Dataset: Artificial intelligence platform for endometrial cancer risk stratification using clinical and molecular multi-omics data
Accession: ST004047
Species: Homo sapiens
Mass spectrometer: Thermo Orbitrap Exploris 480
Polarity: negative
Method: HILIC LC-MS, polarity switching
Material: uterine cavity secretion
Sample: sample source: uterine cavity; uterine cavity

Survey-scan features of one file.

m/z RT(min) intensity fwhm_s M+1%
209.057 3.07 1.4e6 8 -
165.067 3.07 1.3e6 8 -
193.979 3.07 1.3e6 29 -
695.999 3.07 6.3e5 8 -
84.009 3.07 4.1e5 6 -
483.273 3.08 2.1e6 6 -
89.970 3.08 1.1e6 13 -
464.987 3.08 4.9e5 6 -
171.056 3.08 4.4e5 8 -
87.973 3.09 1.9e6 25 -
551.395 3.09 6.7e5 13 -
330.481 3.09 5.3e5 11 -
836.008 3.09 5.3e5 6 -
283.192 3.09 4.9e5 9 -
838.506 3.09 4.4e5 11 -
74.940 3.09 3.9e5 13 -
70.946 3.10 2.5e6 13 -
197.973 3.10 9.7e5 26 -
943.513 3.10 6.1e5 3 -
631.241 3.10 4.8e5 9 -
331.130 3.12 4.2e6 19 14
169.992 3.12 5.7e5 7 -
248.002 3.13 7.0e5 7 -
836.511 3.13 3.6e5 7 -
329.483 3.14 6.2e5 4 -
683.458 3.15 1.4e6 6 45
389.137 3.15 5.0e5 5 -
175.025 3.15 3.8e5 5 -
283.202 3.16 1.2e6 3 -
239.213 3.16 7.0e5 6 -
214.109 3.16 5.0e5 6 -
130.087 3.17 6.4e5 3 -
212.104 3.17 4.5e5 5 -
303.138 3.17 4.2e5 4 -
231.114 3.18 6.5e5 11 -
203.083 3.18 5.4e5 13 -
204.012 3.18 5.1e5 6 -
150.056 3.18 4.3e5 5 -
287.140 3.18 4.2e5 5 -
277.156 3.18 4.0e5 7 -
75.009 3.19 2.3e6 51 -
116.035 3.19 1.5e6 19 -
839.004 3.19 4.4e5 9 -
321.095 3.20 2.2e6 4 -
114.031 3.20 2.0e6 4 -
117.019 3.20 1.9e6 30 -
251.079 3.20 1.9e6 11 -
97.004 3.20 1.8e6 5 -
365.270 3.20 1.5e6 7 27
727.485 3.20 1.1e6 6 -
481.281 3.20 8.2e5 11 -
144.067 3.20 7.5e5 15 -
239.050 3.20 4.6e5 7 -
221.068 3.22 1.3e6 4 -
177.078 3.22 1.1e6 6 -
248.093 3.22 8.0e5 13 -
134.865 3.22 3.6e5 3 -
353.233 3.23 4.9e6 6 25
289.011 3.23 3.3e6 3 17
333.001 3.23 3.2e6 3 13
375.120 3.23 3.1e6 8 -
112.023 3.23 2.7e6 3 -
223.134 3.23 1.8e6 4 -
321.037 3.23 1.0e6 5 -
156.013 3.23 8.9e5 3 -
339.048 3.23 8.2e5 3 -
96.999 3.23 6.4e5 5 -
484.002 3.23 6.3e5 5 -
441.308 3.23 6.0e5 8 -
397.223 3.23 5.9e5 5 -
222.977 3.23 5.3e5 5 -
147.045 3.23 4.8e5 6 -
355.224 3.23 4.7e5 3 -
93.973 3.23 4.0e5 5 -
293.212 3.23 3.9e5 5 -
245.021 3.23 3.8e5 5 -
248.060 3.23 3.7e5 6 -
227.013 3.24 2.7e6 7 13
148.077 3.24 2.6e6 4 -
71.014 3.24 1.7e6 6 -
219.078 3.24 1.5e6 7 -
138.056 3.24 1.3e6 5 -
105.019 3.24 6.7e5 28 -
218.082 3.24 4.6e5 5 -
943.013 3.24 4.0e5 4 -
206.082 3.25 1.8e6 7 -
142.051 3.25 7.2e5 13 -
172.098 3.25 5.8e5 5 -
167.046 3.25 5.2e5 6 -
281.027 3.25 5.0e5 7 -
728.489 3.25 4.6e5 6 -
314.103 3.25 4.0e5 4 -
195.008 3.26 5.5e6 3 12
137.036 3.26 4.3e6 3 -
249.098 3.26 2.7e6 5 -
211.958 3.26 2.5e6 3 -
249.019 3.26 2.3e6 2 -
81.953 3.26 2.0e6 2 -
231.008 3.26 1.8e6 3 -
237.091 3.26 1.8e6 3 -
137.892 3.26 1.8e6 6 -
512.269 3.26 1.6e6 2 -
108.977 3.26 1.5e6 2 -
252.055 3.26 1.3e6 2 -
129.056 3.26 1.3e6 26 -
140.035 3.26 1.3e6 3 -
93.046 3.26 1.3e6 4 -
161.009 3.26 1.1e6 9 -
88.040 3.26 1.1e6 3 -
235.051 3.26 1.0e6 2 -
149.987 3.26 9.5e5 2 -
218.049 3.26 8.7e5 5 -
167.017 3.26 8.4e5 4 -
197.045 3.26 8.2e5 4 -
99.926 3.26 7.9e5 11 -
471.242 3.26 7.4e5 3 -
223.976 3.26 7.1e5 2 -
182.046 3.26 7.0e5 2 -
136.008 3.26 6.7e5 5 -
213.088 3.26 6.7e5 4 -
248.023 3.26 6.6e5 3 -
173.036 3.26 6.4e5 5 -
291.029 3.26 6.3e5 3 -
240.018 3.26 6.3e5 16 -
187.098 3.26 6.2e5 20 -
116.928 3.27 5.5e6 4 -
197.808 3.27 4.7e6 3 -
135.895 3.27 4.1e6 5 -
195.811 3.27 3.6e6 4 -
144.045 3.27 3.6e6 4 13
223.039 3.27 3.0e6 3 -
208.029 3.27 2.6e6 7 -
132.900 3.27 1.9e6 5 -
561.380 3.27 1.7e6 5 46
528.273 3.27 1.6e6 4 41
259.013 3.27 1.1e6 4 -
116.072 3.27 1.1e6 6 -
198.088 3.27 1.0e6 5 -
155.866 3.27 1.0e6 12 -
792.531 3.27 9.3e5 8 -
153.869 3.27 9.1e5 17 -
279.072 3.27 8.8e5 3 -
140.986 3.27 8.7e5 12 -
158.939 3.27 7.7e5 5 -
270.029 3.27 7.6e5 10 -
926.576 3.27 7.4e5 3 -
376.123 3.27 7.3e5 7 -
292.050 3.27 5.9e5 4 -
552.273 3.27 5.9e5 4 -
125.036 3.27 5.0e5 7 -
229.041 3.27 4.4e5 17 -
112.896 3.27 4.4e5 3 -
261.008 3.27 4.4e5 5 -
137.987 3.28 4.2e6 3 -
309.207 3.28 3.0e6 8 22
771.511 3.28 1.8e6 5 -
216.051 3.28 1.4e6 3 -
218.024 3.28 1.3e6 11 -
445.333 3.28 1.3e6 9 -
205.029 3.28 1.1e6 9 -
216.034 3.28 9.2e5 4 -
557.458 3.28 8.8e5 10 -
447.348 3.28 8.5e5 9 -
485.385 3.28 8.2e5 5 -
575.468 3.28 7.8e5 7 -
112.015 3.28 7.2e5 7 -
155.046 3.28 6.5e5 13 -
343.995 3.28 6.4e5 16 -
924.561 3.28 5.7e5 3 -
119.050 3.28 5.1e5 11 -
172.025 3.28 5.1e5 12 -
295.228 3.28 5.0e5 12 -
407.280 3.28 4.8e5 18 -
766.540 3.28 4.7e5 12 -
525.279 3.28 4.5e5 3 -
567.463 3.28 4.5e5 7 -
220.065 3.29 4.7e6 6 -
249.044 3.29 2.8e6 4 -
164.058 3.29 2.6e6 6 -
261.134 3.29 2.3e6 5 -
522.274 3.29 1.6e6 8 31
179.997 3.29 1.6e6 13 -
229.048 3.29 1.3e6 7 -
174.041 3.29 1.3e6 7 -
227.044 3.29 1.3e6 16 -
244.155 3.29 7.5e5 6 -
124.972 3.29 7.3e5 9 -
161.072 3.29 6.9e5 6 -
331.078 3.29 6.4e5 5 -
177.034 3.29 6.3e5 5 -
96.960 3.29 6.1e5 17 -
240.124 3.29 6.0e5 5 -
263.140 3.29 5.7e5 4 -
377.270 3.29 5.7e5 4 -
95.952 3.29 5.6e5 22 -
266.034 3.29 5.5e5 19 -
169.834 3.29 5.4e5 11 -
100.934 3.29 5.3e5 18 -
650.139 3.30 2.4e6 7 41
481.353 3.30 2.1e6 18 40
